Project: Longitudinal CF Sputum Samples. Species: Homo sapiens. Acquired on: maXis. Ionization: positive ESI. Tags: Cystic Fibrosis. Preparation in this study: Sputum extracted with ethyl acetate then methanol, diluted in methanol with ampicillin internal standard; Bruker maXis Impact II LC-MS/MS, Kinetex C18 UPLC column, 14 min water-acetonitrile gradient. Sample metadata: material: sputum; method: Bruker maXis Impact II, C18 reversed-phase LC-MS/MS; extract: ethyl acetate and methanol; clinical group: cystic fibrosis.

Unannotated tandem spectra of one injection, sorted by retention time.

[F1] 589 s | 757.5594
184.074 (100)
185.077 (3)

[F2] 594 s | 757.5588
184.074 (100)
754.539 (4)

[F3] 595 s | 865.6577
184.075 (100)
185.080 (13)
865.648 (10)
104.109 (8)
263.252 (8)
361.273 (8)
723.669 (7)
280.227 (7)
389.294 (6)
474.366 (6)
184.105 (6)
280.268 (6)
275.131 (6)
603.513 (6)
861.609 (5)
387.405 (5)
519.486 (5)
262.266 (5)
337.274 (5)
560.261 (5)
264.265 (4)
725.493 (4)
520.519 (4)
566.487 (4)
364.283 (4)
681.542 (4)
846.589 (4)
802.572 (4)

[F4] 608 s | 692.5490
184.072 (100)
550.517 (40)
552.505 (11)
185.072 (10)
239.232 (9)
229.157 (9)
266.282 (8)
170.089 (8)
689.509 (7)
308.292 (7)
587.506 (7)
125.003 (6)
237.161 (6)
334.307 (5)
425.348 (5)
363.181 (5)

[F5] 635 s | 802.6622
184.074 (100)
623.499 (19)
747.491 (17)
185.076 (10)
146.984 (10)
601.519 (7)
800.650 (7)
186.082 (3)

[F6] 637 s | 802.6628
184.074 (100)
747.497 (21)
623.497 (17)
185.076 (9)
800.649 (6)
186.077 (5)
601.521 (5)
802.658 (5)
146.983 (4)
748.492 (3)

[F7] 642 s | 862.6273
520.507 (100)
184.073 (62)
264.266 (60)
521.513 (52)
265.271 (27)
282.280 (18)
522.510 (17)
502.499 (15)
844.607 (15)
845.621 (12)
503.499 (11)
860.628 (9)
255.987 (8)
387.292 (7)
523.519 (7)
803.570 (7)
338.303 (7)
504.483 (7)
361.260 (6)
807.583 (6)
248.240 (5)
127.045 (5)
247.246 (5)
284.282 (5)
860.522 (5)
390.299 (4)
801.537 (4)
146.983 (4)
846.606 (4)
797.628 (4)
257.269 (4)
305.988 (4)
735.552 (4)
389.309 (4)
665.454 (4)

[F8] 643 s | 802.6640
184.075 (100)
623.499 (15)
747.500 (9)
185.077 (9)
146.984 (7)
601.512 (4)
800.640 (4)
802.661 (3)

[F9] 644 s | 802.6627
184.074 (100)
747.493 (17)
623.496 (11)
185.078 (7)
800.649 (5)
146.985 (4)
601.520 (4)
186.079 (3)

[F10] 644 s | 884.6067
884.605 (100)
184.071 (56)
86.103 (10)
881.600 (7)
784.576 (6)
748.595 (6)
880.470 (6)
283.025 (5)
880.684 (5)
812.578 (5)
881.463 (5)
447.296 (4)

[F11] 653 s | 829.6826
184.075 (100)
185.078 (12)
146.983 (10)
649.526 (7)
773.503 (4)

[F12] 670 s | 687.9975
184.077 (100)
185.143 (6)
185.080 (6)
298.773 (5)
545.475 (5)
545.379 (4)
292.214 (4)
450.285 (4)
323.144 (4)
643.419 (4)
256.160 (4)
173.158 (3)
551.554 (3)
371.244 (3)

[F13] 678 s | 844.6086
184.074 (100)
146.985 (24)
842.611 (20)
783.529 (16)
787.554 (16)
844.608 (10)
538.164 (9)
601.540 (8)
817.583 (8)
842.688 (8)
785.540 (7)
639.558 (7)
169.084 (7)
164.992 (7)
659.553 (6)
221.110 (6)
658.521 (6)
784.525 (5)
337.222 (5)
784.571 (5)

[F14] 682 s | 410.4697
410.469 (100)
228.268 (17)
214.255 (11)
242.282 (11)
369.172 (8)
242.261 (8)
179.104 (8)

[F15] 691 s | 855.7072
184.073 (100)
675.534 (9)
852.674 (6)
676.565 (6)
86.098 (4)
799.531 (4)
800.522 (4)
200.104 (4)
185.079 (4)
115.077 (4)
592.467 (4)
361.016 (3)
853.661 (3)
186.074 (3)

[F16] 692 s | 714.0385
184.073 (100)
712.520 (13)
337.280 (8)
575.494 (8)
115.119 (5)
185.078 (4)
349.354 (4)
573.550 (3)
449.223 (3)
653.432 (3)
575.330 (3)
653.506 (3)
173.153 (3)

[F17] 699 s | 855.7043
184.074 (100)
675.526 (17)
799.530 (16)
852.691 (8)
146.983 (7)
800.565 (6)
855.706 (6)
269.040 (5)
800.524 (5)
186.080 (5)
387.283 (4)
851.650 (4)
185.078 (4)
653.548 (4)
170.966 (4)
450.354 (4)
709.526 (4)
674.532 (4)
305.978 (3)
572.436 (3)
302.166 (3)

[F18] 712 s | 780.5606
184.074 (100)
146.983 (15)
780.550 (10)
598.487 (6)
721.474 (6)
597.490 (6)
723.505 (5)
599.523 (3)
724.498 (3)
577.516 (3)
361.274 (3)

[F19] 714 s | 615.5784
615.584 (100)
136.052 (11)
546.506 (11)
322.249 (8)
123.122 (8)
556.428 (8)
221.116 (8)
306.278 (7)
613.445 (7)
255.232 (6)
365.138 (6)
178.133 (6)
282.251 (5)
571.419 (5)

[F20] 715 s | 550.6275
550.621 (100)
266.286 (13)
250.253 (9)
209.138 (9)
282.304 (7)
150.079 (7)
345.149 (6)
547.455 (5)
367.174 (5)
490.209 (5)
548.172 (5)
286.309 (5)
350.275 (5)
280.254 (4)
516.484 (4)
434.380 (4)
250.193 (4)
262.258 (4)
349.159 (4)
419.229 (4)
323.188 (4)

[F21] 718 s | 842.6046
184.075 (100)
783.530 (61)
784.525 (26)
659.531 (20)
95.098 (9)
123.120 (9)
780.569 (8)
785.520 (8)
307.971 (7)
239.089 (7)
781.567 (7)
146.984 (7)
307.300 (7)
97.071 (7)
661.538 (6)
638.540 (6)
811.622 (6)
745.460 (6)
769.596 (5)
786.557 (5)

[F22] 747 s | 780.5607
184.074 (100)
723.491 (14)
721.477 (10)
780.549 (10)
146.982 (8)
361.269 (8)
597.484 (7)
599.497 (6)
722.479 (5)
387.287 (4)
164.006 (4)
86.102 (4)
575.505 (4)
719.463 (4)
363.283 (3)
595.463 (3)

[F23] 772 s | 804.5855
184.074 (100)
146.982 (33)
749.509 (30)
625.516 (26)
745.495 (12)
804.594 (10)
603.543 (9)
747.491 (8)
621.487 (8)
185.073 (8)
626.513 (6)
625.586 (4)
750.498 (4)
759.523 (4)
733.509 (4)
734.556 (4)
626.552 (4)
365.306 (4)
748.511 (4)
287.231 (4)
623.534 (4)
624.495 (4)
802.020 (4)
305.341 (3)
526.327 (3)
746.553 (3)
802.643 (3)
627.530 (3)
363.356 (3)

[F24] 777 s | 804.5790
184.074 (100)
146.982 (65)
625.508 (34)
749.510 (31)
745.504 (18)
603.539 (18)
747.496 (14)
804.583 (11)
626.510 (9)
185.081 (9)
670.609 (8)
86.106 (7)
802.561 (6)
622.479 (6)
750.507 (5)
623.497 (5)
800.664 (5)
744.590 (5)
248.271 (5)
446.270 (5)
802.655 (4)
363.296 (4)
389.301 (4)
104.112 (4)
415.246 (4)
626.665 (4)
186.077 (3)
800.630 (3)
479.325 (3)
599.513 (3)
750.707 (3)
524.521 (3)
387.284 (3)
415.275 (3)
796.633 (3)
315.256 (3)

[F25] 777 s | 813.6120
184.074 (100)
810.594 (36)
811.598 (28)
809.579 (13)
750.508 (7)
813.617 (6)
185.076 (4)

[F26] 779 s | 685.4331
685.434 (100)
184.072 (31)
496.267 (5)
608.403 (3)
469.346 (3)
682.588 (3)
495.257 (3)
538.494 (3)
451.329 (3)
103.077 (3)
554.342 (3)
553.333 (2)

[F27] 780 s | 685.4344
685.435 (100)
184.074 (18)
184.095 (6)
495.273 (4)
665.447 (4)
610.406 (4)
125.005 (4)
551.329 (3)
609.383 (3)
552.323 (3)
608.385 (3)
683.530 (2)
496.270 (2)
553.402 (2)
666.468 (2)
120.068 (2)
554.458 (2)

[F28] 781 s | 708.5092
184.075 (100)
551.327 (63)
607.388 (45)
495.264 (45)
663.450 (26)
552.333 (21)
664.484 (15)
608.398 (14)
496.268 (14)
436.284 (10)
186.085 (9)
185.078 (7)
439.207 (7)
361.274 (6)
95.090 (5)
607.568 (5)
146.986 (5)
609.395 (5)
569.342 (4)
665.441 (4)
157.084 (4)
497.254 (4)
664.435 (4)
350.247 (4)
655.460 (4)
472.308 (4)
563.563 (4)
429.291 (4)
124.999 (4)
694.430 (4)
404.418 (4)
309.299 (3)

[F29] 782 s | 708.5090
184.075 (100)
607.388 (74)
551.328 (73)
663.450 (58)
495.266 (40)
664.453 (21)
552.329 (19)
496.265 (15)
608.386 (14)
185.082 (11)
553.329 (9)
188.083 (6)
665.480 (6)
497.266 (6)
439.202 (5)
706.588 (5)
177.165 (5)
351.236 (5)
146.981 (5)
563.527 (5)
666.458 (5)
173.024 (4)
362.284 (4)
705.499 (4)
194.116 (4)
708.502 (4)
498.279 (4)
339.282 (4)
529.479 (3)
663.649 (3)
706.533 (3)
411.325 (3)

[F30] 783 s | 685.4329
685.433 (100)
184.073 (14)
496.265 (3)
608.390 (2)
609.400 (2)
665.458 (2)
553.343 (1)
552.336 (1)
666.444 (1)
497.267 (1)
495.276 (1)
683.383 (1)
440.200 (1)
664.460 (1)
671.477 (1)
680.587 (1)

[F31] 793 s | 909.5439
283.018 (100)
909.544 (66)
184.076 (33)
649.518 (16)
629.547 (15)
907.538 (9)
628.534 (7)
286.993 (6)
782.565 (6)
630.562 (5)
766.567 (5)
650.511 (5)
342.309 (5)
906.737 (4)
651.543 (4)
777.907 (4)
265.010 (4)
627.531 (3)
124.090 (3)
807.421 (3)
285.020 (3)
185.079 (3)

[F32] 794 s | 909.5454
283.018 (100)
909.542 (60)
184.076 (41)
649.513 (19)
627.529 (14)
628.540 (13)
629.546 (11)
286.991 (8)
907.539 (8)
124.086 (7)
782.574 (7)
651.518 (6)
630.539 (6)
650.510 (5)
146.981 (5)
267.267 (5)
631.557 (5)
341.297 (4)
748.617 (4)
368.911 (4)
786.600 (4)
518.232 (4)
760.581 (4)
907.723 (4)
628.644 (3)
109.102 (3)
584.585 (3)
96.093 (3)
783.572 (3)

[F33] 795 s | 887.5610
283.019 (100)
627.531 (99)
184.075 (92)
341.301 (40)
628.531 (39)
629.544 (34)
782.574 (13)
605.549 (13)
819.612 (12)
185.079 (11)
317.058 (10)
703.569 (10)
342.307 (10)
203.179 (9)
630.551 (9)
885.552 (9)
818.604 (9)
626.511 (9)
784.572 (8)
761.593 (8)
719.602 (8)
625.510 (8)
245.236 (7)
186.076 (7)
145.104 (7)
709.517 (7)
268.284 (7)
107.088 (7)
820.622 (7)
580.292 (7)
615.156 (7)
160.117 (6)
273.994 (6)
638.894 (6)
136.074 (6)
605.294 (6)

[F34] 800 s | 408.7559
355.188 (100)
184.075 (55)
203.023 (38)
159.013 (38)
335.169 (38)
190.998 (35)
338.182 (34)
189.005 (31)
195.069 (28)
163.017 (27)
327.161 (25)
353.183 (24)
86.099 (23)
199.025 (23)
174.989 (22)
181.030 (21)
240.108 (21)
309.153 (20)
354.191 (20)
185.012 (20)
181.047 (20)
185.025 (20)
205.018 (19)
221.034 (19)
308.140 (18)
337.191 (18)
272.984 (18)
255.996 (16)
171.003 (16)
173.991 (16)
357.237 (16)
331.129 (16)
255.064 (15)
362.812 (15)
212.923 (15)
150.034 (15)

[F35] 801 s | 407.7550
355.191 (100)
335.167 (33)
356.197 (29)
184.072 (26)
163.014 (22)
337.180 (22)
339.221 (20)
353.178 (17)
347.186 (17)
354.197 (16)
329.175 (15)
237.992 (13)
336.175 (11)
256.007 (10)
331.212 (10)
174.987 (10)
181.031 (9)
311.161 (8)
345.188 (8)
181.049 (8)
357.234 (8)
339.179 (8)
239.059 (7)
266.185 (7)
255.203 (7)
165.030 (7)
336.242 (7)
269.081 (7)
321.206 (7)
165.165 (7)
284.699 (7)
83.089 (7)
195.068 (7)
214.948 (6)
266.109 (6)
281.107 (6)

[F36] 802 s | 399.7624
339.219 (100)
357.229 (62)
321.207 (39)
331.216 (39)
335.170 (32)
184.075 (32)
313.204 (27)
312.027 (23)
163.018 (19)
125.003 (19)
256.001 (18)
355.191 (16)
340.225 (16)
358.241 (13)
333.160 (12)
226.956 (12)
239.060 (11)
213.956 (11)
311.182 (8)
279.124 (8)
181.021 (8)
274.010 (8)
353.174 (7)
337.181 (7)
357.709 (7)
350.216 (7)
326.833 (7)
244.039 (7)
157.015 (7)
159.007 (6)
334.174 (6)
336.162 (6)
281.150 (6)
140.987 (6)
113.133 (6)
247.118 (6)

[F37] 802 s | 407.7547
355.190 (100)
335.164 (53)
337.184 (32)
163.016 (30)
327.161 (28)
353.180 (26)
184.072 (20)
339.219 (19)
86.101 (18)
357.226 (17)
331.216 (15)
125.003 (15)
181.027 (14)
333.168 (12)
356.193 (12)
283.263 (11)
347.183 (10)
329.179 (10)
338.183 (10)
365.203 (10)
237.993 (10)
354.201 (10)
256.002 (9)
336.170 (9)
201.029 (8)
274.012 (8)
349.228 (8)
345.194 (8)
338.209 (7)
351.165 (7)
229.059 (7)
271.104 (7)
343.194 (7)
325.153 (7)
341.246 (6)
240.096 (6)

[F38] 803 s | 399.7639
339.216 (100)
357.231 (68)
331.216 (51)
358.232 (31)
184.074 (30)
321.210 (27)
340.218 (26)
295.192 (23)
256.003 (22)
335.164 (21)
355.189 (17)
353.178 (16)
213.959 (15)
313.207 (14)
332.221 (14)
125.000 (13)
163.021 (13)
239.968 (13)
244.946 (13)
349.229 (11)
255.066 (11)
314.209 (10)
334.163 (10)
312.030 (9)
274.009 (8)
309.133 (8)
336.167 (8)
269.135 (8)
351.164 (8)
353.147 (8)
166.060 (7)
252.985 (7)
185.015 (7)
347.193 (7)
86.101 (7)
333.172 (7)

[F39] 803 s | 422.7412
355.195 (100)
335.166 (92)
339.219 (44)
86.100 (29)
357.229 (26)
356.193 (26)
337.177 (24)
297.131 (18)
216.977 (17)
354.175 (16)
336.178 (15)
353.183 (14)
256.003 (14)
211.942 (13)
312.031 (13)
329.178 (13)
379.059 (13)
358.231 (12)
163.017 (12)
321.212 (11)
184.071 (11)
184.930 (11)
341.214 (11)
390.076 (11)
203.027 (11)
340.202 (11)
367.197 (10)
338.180 (10)
383.174 (10)
121.060 (10)
111.123 (10)
226.940 (10)
351.155 (10)
333.155 (10)
213.057 (9)
189.005 (9)

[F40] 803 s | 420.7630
355.191 (100)
339.220 (66)
335.165 (60)
337.178 (49)
357.227 (47)
358.236 (35)
331.217 (30)
353.179 (25)
321.208 (22)
419.261 (22)
163.018 (21)
181.024 (20)
336.167 (18)
356.198 (16)
333.150 (15)
181.051 (14)
340.228 (13)
243.069 (11)
347.189 (11)
334.152 (10)
189.006 (10)
240.097 (10)
351.164 (9)
329.175 (9)
379.060 (9)
325.777 (9)
376.197 (9)
368.197 (9)
417.148 (9)
101.061 (9)
203.030 (9)
281.059 (9)
104.111 (9)
231.148 (9)
86.103 (8)
396.008 (8)
